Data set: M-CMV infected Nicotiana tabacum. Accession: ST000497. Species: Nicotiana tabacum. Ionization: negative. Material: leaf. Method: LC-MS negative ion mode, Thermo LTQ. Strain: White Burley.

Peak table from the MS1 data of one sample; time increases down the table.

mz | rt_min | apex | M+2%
543.9 | 0.64 | 4.6e3 | -
524.9 | 0.64 | 4.6e3 | -
460.3 | 0.64 | 4.5e3 | -
513.0 | 0.64 | 4.5e3 | -
637.9 | 0.64 | 4.5e3 | -
706.3 | 0.64 | 4.4e3 | -
451.0 | 0.64 | 4.4e3 | -
671.8 | 0.64 | 4.3e3 | -
647.1 | 0.64 | 4.3e3 | -
543.0 | 0.64 | 4.1e3 | -
584.0 | 0.64 | 4.1e3 | -
582.0 | 0.64 | 4.0e3 | -
383.9 | 0.64 | 4.0e3 | -
545.1 | 0.64 | 3.9e3 | -
234.2 | 0.64 | 3.8e3 | -
372.9 | 0.64 | 3.8e3 | -
672.8 | 0.64 | 3.8e3 | -
735.9 | 0.64 | 3.7e3 | -
413.8 | 0.64 | 3.6e3 | -
533.9 | 0.64 | 3.6e3 | -
755.0 | 0.64 | 3.5e3 | -
297.0 | 0.64 | 3.5e3 | -
617.7 | 0.64 | 3.4e3 | -
724.8 | 0.64 | 3.3e3 | -
843.7 | 0.64 | 3.3e3 | -
655.8 | 0.64 | 3.1e3 | -
598.7 | 0.64 | 2.9e3 | -
252.1 | 0.64 | 2.7e3 | -
339.9 | 0.64 | 5.9e3 | -
440.9 | 0.64 | 5.8e3 | -
612.9 | 0.64 | 5.7e3 | -
436.8 | 0.64 | 5.5e3 | -
705.0 | 0.64 | 5.4e3 | -
717.9 | 0.64 | 5.3e3 | -
515.9 | 0.64 | 5.3e3 | -
570.1 | 0.64 | 5.2e3 | -
120.1 | 0.64 | 5.1e3 | -
439.9 | 0.64 | 5.0e3 | -
206.0 | 0.64 | 5.0e3 | -
740.9 | 0.64 | 4.8e3 | -
623.8 | 0.64 | 4.8e3 | -
635.0 | 0.64 | 4.8e3 | -
576.9 | 0.64 | 4.7e3 | -
700.8 | 0.64 | 4.6e3 | -
575.0 | 0.64 | 4.5e3 | -
573.0 | 0.64 | 4.5e3 | -
566.9 | 0.64 | 4.5e3 | -
744.8 | 0.64 | 4.5e3 | -
624.5 | 0.64 | 4.4e3 | -
313.0 | 0.64 | 4.4e3 | -
643.8 | 0.64 | 4.4e3 | -
607.7 | 0.64 | 4.3e3 | -
625.6 | 0.64 | 4.2e3 | -
775.7 | 0.64 | 4.2e3 | -
929.7 | 0.64 | 4.2e3 | -
758.9 | 0.64 | 4.2e3 | -
718.9 | 0.64 | 4.1e3 | -
537.7 | 0.64 | 4.1e3 | -
781.7 | 0.64 | 4.1e3 | -
823.8 | 0.64 | 4.0e3 | -
442.9 | 0.64 | 3.8e3 | -
779.3 | 0.64 | 3.6e3 | -
522.8 | 0.64 | 3.6e3 | -
801.8 | 0.64 | 3.5e3 | -
965.6 | 0.64 | 3.4e3 | -
518.7 | 0.64 | 3.3e3 | -
733.0 | 0.64 | 3.3e3 | -
708.6 | 0.64 | 3.3e3 | -
415.0 | 0.64 | 3.1e3 | -
791.7 | 0.64 | 3.1e3 | -
293.0 | 0.64 | 3.1e3 | -
789.5 | 0.64 | 2.8e3 | -
938.7 | 0.64 | 2.8e3 | -
176.0 | 0.64 | 2.7e3 | -
687.7 | 0.64 | 2.5e3 | -
619.2 | 0.64 | 2.4e3 | -
642.9 | 0.65 | 6.0e3 | -
603.8 | 0.65 | 5.9e3 | -
500.8 | 0.65 | 5.5e3 | -
768.6 | 0.65 | 5.1e3 | -
741.8 | 0.65 | 5.0e3 | -
714.7 | 0.65 | 5.0e3 | -
756.5 | 0.65 | 4.5e3 | -
703.8 | 0.65 | 4.5e3 | -
701.8 | 0.65 | 4.4e3 | -
742.8 | 0.65 | 4.4e3 | -
767.5 | 0.65 | 4.4e3 | -
910.2 | 0.65 | 4.4e3 | -
852.3 | 0.65 | 4.3e3 | -
970.5 | 0.65 | 4.2e3 | -
578.8 | 0.65 | 4.2e3 | -
728.9 | 0.65 | 4.2e3 | -
850.4 | 0.65 | 4.2e3 | -
702.8 | 0.65 | 4.1e3 | -
783.9 | 0.65 | 4.0e3 | -
942.6 | 0.65 | 3.9e3 | -
697.9 | 0.65 | 3.7e3 | -
805.9 | 0.65 | 3.7e3 | -
819.5 | 0.65 | 3.5e3 | -
530.9 | 0.65 | 3.5e3 | -
